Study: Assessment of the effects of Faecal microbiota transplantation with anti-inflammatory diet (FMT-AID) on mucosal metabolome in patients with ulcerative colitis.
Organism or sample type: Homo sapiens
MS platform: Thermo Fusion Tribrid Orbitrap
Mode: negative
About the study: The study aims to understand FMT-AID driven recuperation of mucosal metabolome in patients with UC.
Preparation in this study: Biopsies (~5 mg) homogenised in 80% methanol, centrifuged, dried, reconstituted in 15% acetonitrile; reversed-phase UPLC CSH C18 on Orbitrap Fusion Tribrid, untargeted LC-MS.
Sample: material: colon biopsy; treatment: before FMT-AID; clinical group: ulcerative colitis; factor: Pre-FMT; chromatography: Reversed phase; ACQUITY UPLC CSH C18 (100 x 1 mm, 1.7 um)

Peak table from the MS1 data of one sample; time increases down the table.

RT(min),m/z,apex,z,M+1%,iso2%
10.91,335.236,1.4e4,-,-,-
10.91,554.383,1.3e4,-,-,-
10.91,339.214,1.1e4,-,-,-
10.91,594.282,8.2e3,-,-,-
10.94,544.266,1.1e5,1,26,-
10.94,492.346,1.0e5,1,26,-
10.94,489.286,5.5e4,1,26,-
10.94,727.419,4.9e4,1,38,-
10.94,182.046,1.6e4,-,-,-
10.94,351.187,1.2e4,-,-,-
10.97,635.480,2.2e4,-,-,-
10.97,461.328,1.6e4,-,-,-
10.97,339.188,1.5e4,-,-,-
10.97,435.312,1.1e4,-,-,-
10.97,103.003,9.8e3,-,-,-
11.00,552.331,8.3e4,1,29,-
11.00,353.201,3.8e4,-,-,-
11.00,725.402,2.9e4,-,-,-
11.00,546.393,1.9e4,-,-,-
11.00,100.935,1.4e4,-,-,-
11.00,130.960,1.4e4,-,-,-
11.00,311.229,1.3e4,-,-,-
11.00,339.268,1.1e4,-,-,-
11.00,412.967,1.0e4,-,-,-
11.00,140.035,8.1e3,-,-,-
11.03,451.283,1.1e5,-,-,-
11.03,383.190,9.0e4,-,-,-
11.03,483.273,6.1e4,1,28,-
11.03,433.273,5.4e4,-,-,-
11.03,353.216,4.8e4,1,24,-
11.03,267.144,4.7e4,-,-,-
11.03,375.231,4.7e4,1,23,-
11.03,365.270,3.4e4,-,-,-
11.03,314.168,2.5e4,-,-,-
11.03,303.200,2.2e4,-,-,-
11.03,321.211,1.9e4,-,-,-
11.03,431.195,1.8e4,-,-,-
11.03,824.546,1.7e4,-,-,-
11.03,325.121,1.7e4,-,-,-
11.03,531.273,1.6e4,-,-,-
11.03,771.520,1.2e4,-,-,-
11.03,701.514,1.2e4,-,-,-
11.03,827.564,1.2e4,-,-,-
11.03,774.529,1.2e4,-,-,-
11.03,389.270,1.1e4,-,-,-
11.03,670.472,1.1e4,-,-,-
11.03,72.993,1.1e4,-,-,-
11.03,653.302,1.0e4,-,-,-
11.03,483.315,9.9e3,-,-,-
11.03,145.931,9.9e3,-,-,-
11.03,169.087,9.9e3,-,-,-
11.03,114.056,9.5e3,-,-,-
11.03,481.256,8.9e3,-,-,-
11.06,513.275,8.9e4,-,-,-
11.06,417.241,5.9e4,-,-,-
11.06,449.268,5.5e4,1,26,-
11.06,493.294,5.4e4,1,29,-
11.06,614.347,5.1e4,-,-,-
11.06,584.526,4.8e4,1,40,-
11.06,473.283,4.6e4,-,-,-
11.06,470.198,4.2e4,-,-,-
11.06,512.300,3.6e4,-,-,-
11.06,423.252,3.6e4,-,-,-
11.06,510.292,2.2e4,-,-,-
11.06,694.636,2.2e4,1,49,-
11.06,750.546,2.0e4,1,54,-
11.06,329.270,1.9e4,-,-,-
11.06,463.343,1.5e4,-,-,-
11.06,339.174,1.4e4,-,-,-
11.06,499.309,1.3e4,-,-,-
11.06,563.335,1.2e4,-,-,-
11.06,600.522,1.1e4,-,-,-
11.06,455.248,1.1e4,-,-,-
11.06,436.292,1.0e4,-,-,-
11.09,283.264,7.7e4,1,20,-
11.09,349.275,4.4e4,-,-,-
11.09,540.354,4.4e4,-,-,-
11.09,540.189,3.9e4,-,-,-
11.09,612.261,3.6e4,-,-,-
11.09,257.212,3.3e4,-,-,-
11.09,617.418,2.9e4,-,-,-
11.09,540.303,2.5e4,-,-,-
11.09,676.306,2.4e4,-,-,-
11.09,325.238,2.3e4,-,-,-
11.09,670.289,1.9e4,-,-,-
11.09,325.275,1.3e4,-,-,-
11.09,535.401,1.2e4,-,-,-
11.09,834.533,1.2e4,1,74,-
11.09,311.223,1.2e4,-,-,-
11.12,480.310,8.2e4,-,-,-
11.12,626.277,5.8e4,-,-,-
11.12,557.321,2.7e4,-,-,-
11.12,91.002,2.3e4,-,-,-
11.12,135.082,2.0e4,-,-,-
11.12,381.338,1.5e4,-,-,-
11.15,271.228,1.1e5,-,-,-
11.15,947.612,7.8e4,-,-,-
11.15,453.262,2.0e4,-,-,-
11.15,973.628,1.3e4,-,-,-
11.15,421.272,9.0e3,-,-,-
